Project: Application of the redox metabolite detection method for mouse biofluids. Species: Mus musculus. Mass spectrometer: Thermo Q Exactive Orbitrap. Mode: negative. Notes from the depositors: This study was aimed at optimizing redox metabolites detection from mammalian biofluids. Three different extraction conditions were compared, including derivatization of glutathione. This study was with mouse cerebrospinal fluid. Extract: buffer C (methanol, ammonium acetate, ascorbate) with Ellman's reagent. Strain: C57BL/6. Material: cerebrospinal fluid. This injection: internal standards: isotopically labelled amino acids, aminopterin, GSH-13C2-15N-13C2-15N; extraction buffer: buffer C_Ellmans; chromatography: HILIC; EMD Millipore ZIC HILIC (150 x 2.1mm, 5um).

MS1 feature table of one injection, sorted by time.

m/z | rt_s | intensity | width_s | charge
471.995 | 146 | 5.2e5 | 5 | 1
126.996 | 146 | 4.5e5 | 7 | -
176.037 | 146 | 4.4e5 | 7 | -
339.205 | 146 | 4.1e5 | 185 | 1
129.057 | 146 | 3.1e5 | 10 | -
197.014 | 146 | 3.0e5 | 7 | -
213.499 | 146 | 2.8e5 | 7 | 2
394.996 | 146 | 2.8e5 | 5 | 1
244.499 | 146 | 2.4e5 | 6 | -
114.987 | 146 | 2.3e5 | 7 | -
178.011 | 146 | 2.3e5 | 9 | -
398.007 | 146 | 2.2e5 | 4 | 1
143.981 | 146 | 2.2e5 | 7 | -
336.998 | 146 | 2.2e5 | 7 | -
480.978 | 146 | 2.0e5 | 4 | 1
269.252 | 146 | 2.0e5 | 154 | -
537.966 | 146 | 1.9e5 | 6 | 1
117.020 | 146 | 1.9e5 | 45 | -
162.015 | 146 | 1.7e5 | 7 | -
301.976 | 146 | 1.6e5 | 6 | -
147.032 | 146 | 1.6e5 | 64 | -
133.013 | 146 | 1.5e5 | 6 | -
220.494 | 146 | 1.3e5 | 7 | -
213.965 | 146 | 1.3e5 | 9 | -
128.994 | 146 | 1.3e5 | 7 | -
302.992 | 146 | 1.3e5 | 4 | -
222.504 | 146 | 1.2e5 | 6 | -
122.025 | 146 | 1.2e5 | 10 | -
157.089 | 146 | 1.2e5 | 78 | -
704.003 | 146 | 1.2e5 | 7 | -
120.005 | 146 | 1.1e5 | 6 | -
112.986 | 146 | 1.1e5 | 24 | -
525.967 | 146 | 1.1e5 | 6 | 1
133.995 | 146 | 1.1e5 | 13 | -
254.014 | 146 | 1.1e5 | 6 | -
305.012 | 147 | 1.3e5 | 6 | -
235.493 | 148 | 5.9e5 | 5 | 2
490.885 | 148 | 5.3e5 | 5 | 1
110.992 | 148 | 2.4e5 | 9 | -
178.985 | 148 | 2.3e5 | 12 | -
155.980 | 148 | 1.5e5 | 6 | -
121.041 | 148 | 1.2e5 | 8 | -
143.109 | 149 | 6.9e5 | 14 | -
237.127 | 149 | 1.9e5 | 40 | -
94.981 | 151 | 2.6e6 | 8 | -
662.987 | 151 | 2.3e5 | 10 | 1
91.023 | 152 | 9.3e5 | 11 | -
298.945 | 152 | 1.3e5 | 6 | -
426.959 | 152 | 1.1e5 | 15 | 1
153.998 | 154 | 2.0e6 | 9 | -
161.990 | 154 | 7.6e5 | 21 | -
194.013 | 154 | 6.3e5 | 15 | -
394.968 | 154 | 2.6e5 | 5 | 1
147.021 | 155 | 1.2e6 | 21 | -
135.031 | 155 | 2.0e5 | 39 | -
518.963 | 155 | 1.1e5 | 12 | -
384.983 | 156 | 2.4e5 | 12 | -
403.967 | 156 | 2.4e5 | 12 | 1
219.178 | 157 | 1.8e6 | 150 | -
290.993 | 157 | 1.4e6 | 13 | 1
138.021 | 157 | 1.1e6 | 6 | -
150.991 | 157 | 8.3e5 | 12 | -
337.994 | 157 | 8.2e5 | 13 | 1
764.980 | 157 | 5.9e5 | 12 | 1
136.995 | 157 | 3.9e5 | 12 | 1
627.960 | 157 | 2.1e5 | 13 | -
350.012 | 157 | 1.2e5 | 12 | 1
183.996 | 158 | 8.8e5 | 14 | 1
101.062 | 158 | 2.1e5 | 93 | -
383.980 | 159 | 1.5e6 | 14 | -
605.976 | 160 | 1.5e6 | 14 | 1
413.945 | 160 | 1.1e6 | 18 | 1
122.003 | 160 | 5.2e5 | 24 | -
149.002 | 160 | 3.1e5 | 7 | -
122.996 | 160 | 2.9e5 | 24 | -
306.022 | 160 | 2.7e5 | 12 | 1
151.041 | 160 | 2.5e5 | 27 | -
151.995 | 160 | 1.1e5 | 37 | -
178.987 | 161 | 4.9e5 | 6 | -
179.005 | 161 | 2.0e5 | 6 | -
381.965 | 161 | 1.6e5 | 8 | -
410.964 | 161 | 1.5e5 | 17 | -
115.041 | 161 | 1.4e5 | 30 | -
222.974 | 161 | 1.1e5 | 4 | -
91.023 | 163 | 1.2e6 | 9 | 1
126.012 | 163 | 2.9e5 | 7 | -
179.002 | 166 | 1.4e6 | 6 | -
178.987 | 166 | 1.1e6 | 4 | -
149.002 | 166 | 8.3e5 | 6 | -
148.990 | 166 | 6.8e5 | 4 | -
179.993 | 166 | 4.9e5 | 22 | -
222.995 | 166 | 3.1e5 | 4 | -
121.005 | 166 | 2.8e5 | 4 | -
222.975 | 166 | 2.6e5 | 4 | -
149.995 | 166 | 2.6e5 | 48 | -
180.998 | 166 | 1.9e5 | 67 | -
447.008 | 166 | 1.5e5 | 3 | -
262.977 | 166 | 1.3e5 | 44 | -
139.995 | 166 | 1.2e5 | 21 | -
446.950 | 166 | 1.2e5 | 4 | -
